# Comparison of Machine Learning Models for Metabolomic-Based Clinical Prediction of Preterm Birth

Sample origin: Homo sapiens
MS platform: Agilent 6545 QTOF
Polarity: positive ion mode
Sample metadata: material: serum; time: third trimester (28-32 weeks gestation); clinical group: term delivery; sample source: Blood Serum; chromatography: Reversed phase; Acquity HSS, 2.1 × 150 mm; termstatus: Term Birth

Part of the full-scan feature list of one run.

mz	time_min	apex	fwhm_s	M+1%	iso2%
267.119	6.32	1.3e3	3	-	-
255.119	6.32	1.2e3	4	-	-
105.033	6.32	8.3e2	3	-	-
639.390	6.32	8.9e2	7	-	-
291.120	6.32	3.2e2	3	-	-
110.008	6.32	3.0e2	3	-	-
239.125	6.32	2.8e2	4	-	-
146.980	6.32	2.6e2	4	-	-
302.032	6.33	3.4e2	1	-	-
130.534	6.33	2.5e2	2	-	-
223.093	6.33	4.2e2	4	-	-
167.013	6.33	3.3e2	13	-	-
261.109	6.34	7.5e2	7	-	-
235.130	6.35	9.3e2	8	-	-
683.416	6.35	4.1e2	8	-	-
363.216	6.36	6.6e2	3	-	-
70.991	6.36	3.8e2	10	-	-
231.907	6.36	3.4e2	5	-	-
369.186	6.36	2.8e2	4	-	-
353.202	6.37	4.9e2	8	-	-
323.145	6.37	4.3e2	13	-	-
90.008	6.37	3.2e2	15	-	-
299.145	6.38	5.0e2	5	-	-
127.072	6.38	3.8e2	10	-	-
110.008	6.38	2.7e2	2	-	-
209.114	6.38	8.0e2	5	-	-
235.094	6.39	9.6e2	4	-	-
252.156	6.39	6.4e2	4	-	-
375.216	6.39	6.1e2	9	-	-
279.155	6.40	5.1e2	21	-	-
265.104	6.41	3.8e2	4	-	-
357.187	6.41	1.2e3	4	-	-
255.193	6.42	5.6e2	4	-	-
103.955	6.42	2.7e2	3	-	-
337.161	6.44	1.2e3	3	-	-
293.135	6.44	9.6e2	4	-	-
122.097	6.44	6.2e2	7	-	-
285.130	6.44	4.1e2	3	-	-
221.115	6.44	3.1e2	8	-	-
134.096	6.45	8.3e2	3	-	-
105.033	6.45	4.5e2	4	-	-
277.920	6.45	3.4e2	6	-	-
243.156	6.45	8.3e2	4	-	-
144.138	6.45	3.9e2	4	-	-
253.140	6.45	3.3e2	3	-	-
339.891	6.45	3.0e2	4	-	-
329.156	6.46	7.1e2	7	-	-
123.044	6.46	3.9e2	2	-	-
390.253	6.46	3.6e2	6	-	-
323.145	6.46	2.9e2	3	-	-
195.099	6.46	9.2e2	4	-	-
397.229	6.46	5.1e2	9	-	-
110.008	6.46	3.9e2	14	-	-
293.195	6.46	3.5e2	3	-	-
341.193	6.46	3.2e2	3	-	-
98.961	6.47	2.9e2	2	-	-
246.242	6.49	1.4e3	4	-	-
268.224	6.49	3.3e2	2	-	-
279.119	6.49	3.1e2	5	-	-
241.104	6.49	2.9e2	2	-	-
192.943	6.49	2.6e2	5	-	-
433.275	6.50	6.0e2	10	-	-
146.980	6.50	3.4e2	15	-	-
192.107	6.50	2.9e2	5	-	-
419.242	6.50	5.3e2	7	-	-
291.156	6.50	3.8e2	8	-	-
98.961	6.51	3.5e2	4	-	-
441.857	6.51	3.1e2	4	-	-
238.177	6.52	7.8e2	3	-	-
339.176	6.52	4.9e2	8	-	-
302.031	6.53	6.6e2	3	-	-
167.013	6.53	3.2e2	6	-	-
285.129	6.53	3.6e2	2	-	-
182.984	6.53	2.8e2	6	-	-
269.135	6.54	4.0e2	6	-	-
304.028	6.54	3.6e2	3	-	-
477.302	6.54	8.9e2	9	-	-
287.182	6.55	3.7e2	4	-	-
297.129	6.56	3.5e2	6	-	-
214.917	6.56	3.3e2	12	-	-
193.119	6.56	8.1e2	7	-	-
226.951	6.56	2.5e2	4	-	-
441.254	6.57	4.1e2	6	-	-
184.003	6.57	3.8e2	12	-	-
106.004	6.57	3.3e2	8	-	-
251.124	6.57	3.1e2	5	-	-
107.085	6.57	3.3e2	5	-	-
521.328	6.58	1.3e3	9	26	-
148.112	6.58	1.1e3	4	-	-
432.255	6.58	6.4e2	6	-	-
277.140	6.58	4.3e2	35	-	-
121.088	6.58	3.8e2	4	-	-
347.158	6.58	3.5e2	3	-	-
253.140	6.59	5.3e2	7	-	-
267.120	6.59	5.1e2	7	-	-
219.098	6.59	3.1e2	4	-	-
263.125	6.60	8.7e2	6	-	-
231.907	6.60	3.4e2	9	-	-
192.942	6.60	3.2e2	19	-	-
214.917	6.60	3.3e2	5	-	-
295.151	6.61	1.0e3	5	-	-
387.234	6.61	6.0e2	6	-	-
565.354	6.61	1.3e3	9	-	-
144.138	6.61	7.9e2	4	-	-
305.134	6.62	4.3e2	5	-	-
943.988	6.63	4.0e2	19	-	-
566.357	6.63	3.2e2	6	-	-
331.208	6.64	6.1e2	8	-	-
243.158	6.64	4.0e2	4	-	-
214.143	6.64	3.5e2	2	-	-
285.164	6.64	3.4e2	3	-	-
610.383	6.65	3.9e2	6	-	-
98.961	6.65	3.5e2	11	-	-
285.130	6.66	3.6e2	3	-	-
227.125	6.67	9.8e2	4	-	-
401.167	6.67	9.0e2	3	-	-
109.101	6.67	5.0e2	3	-	-
289.095	6.67	4.9e2	3	-	-
131.001	6.67	3.6e2	3	-	-
654.409	6.68	2.7e2	4	-	-
609.380	6.69	1.1e3	9	-	-
142.562	6.69	9.3e2	3	-	-
231.908	6.69	3.4e2	14	-	-
311.145	6.69	4.9e2	14	-	-
184.003	6.69	3.9e2	37	-	-
653.406	6.70	9.7e2	9	-	-
170.154	6.70	3.4e2	2	-	-
183.101	6.70	3.1e2	2	-	-
697.432	6.71	5.4e2	9	-	-
309.166	6.71	4.4e2	5	-	-
277.921	6.71	3.4e2	10	-	-
145.035	6.71	3.2e2	6	-	-
271.114	6.72	9.6e2	6	-	-
314.164	6.72	2.9e2	3	-	-
360.211	6.72	6.7e2	9	-	-
375.234	6.72	6.6e2	6	-	-
441.857	6.73	2.6e2	2	-	-
285.165	6.73	2.3e2	2	-	-
327.176	6.73	8.3e2	12	-	-
208.133	6.74	4.2e2	3	-	-
356.278	6.75	5.2e2	3	-	-
90.008	6.75	3.5e2	9	-	-
382.224	6.75	8.9e2	7	-	-
167.013	6.75	3.3e2	9	-	-
331.208	6.77	3.4e2	3	-	-
297.130	6.77	6.7e2	5	-	-
261.109	6.77	4.9e2	3	-	-
269.172	6.77	4.5e2	3	-	-
741.458	6.77	3.4e2	6	-	-
122.097	6.77	3.1e2	11	-	-
177.089	6.78	3.8e2	4	-	-
404.738	6.78	3.7e2	6	-	-
237.109	6.78	1.3e3	5	-	-
237.146	6.78	1.2e3	5	-	-
382.725	6.78	3.6e2	6	-	-
193.120	6.79	6.4e2	5	-	-
356.881	6.79	4.2e2	134	-	-
419.260	6.79	3.9e2	7	-	-
182.984	6.79	3.4e2	4	-	-
226.973	6.80	7.5e2	3	-	-
214.917	6.80	4.0e2	42	-	-
124.087	6.80	3.1e2	6	-	-
219.175	6.80	2.8e2	2	-	-
257.171	6.80	2.3e2	2	-	-
122.964	6.80	6.3e2	93	-	-
334.236	6.80	6.2e2	3	-	-
123.081	6.80	4.3e2	1	-	-
251.125	6.80	4.1e2	7	-	-
110.008	6.80	3.4e2	2	-	-
404.237	6.81	8.2e2	9	-	-
183.101	6.81	3.6e2	4	-	-
263.125	6.81	3.1e2	1	-	-
231.099	6.82	3.6e2	2	-	-
291.156	6.82	3.6e2	4	-	-
426.250	6.83	9.0e2	7	-	-
210.146	6.83	7.5e2	4	-	-
188.164	6.83	3.6e2	2	-	-
293.171	6.83	2.7e2	3	-	-
406.218	6.84	4.1e2	3	-	-
292.189	6.84	3.7e2	2	-	-
140.068	6.85	3.4e2	28	-	-
463.286	6.85	3.1e2	4	-	-
585.269	6.85	5.9e2	3	-	-
426.751	6.85	3.2e2	7	-	-
277.141	6.87	4.4e2	8	-	-
943.989	6.87	3.0e2	3	-	-
251.125	6.87	2.6e2	2	-	-
470.276	6.88	5.5e2	7	-	-
205.119	6.88	1.3e3	4	-	-
106.004	6.88	3.4e2	15	-	-
315.177	6.89	1.1e3	4	-	-
448.263	6.89	6.1e2	8	51	-
264.158	6.89	4.1e2	4	-	-
389.212	6.90	4.1e2	6	-	-
347.159	6.90	2.7e2	2	-	-
182.984	6.90	2.9e2	2	-	-
230.175	6.91	5.1e2	6	-	-
259.054	6.91	4.1e2	3	-	-
313.197	6.91	3.4e2	3	-	-
293.171	6.91	3.1e2	3	-	-
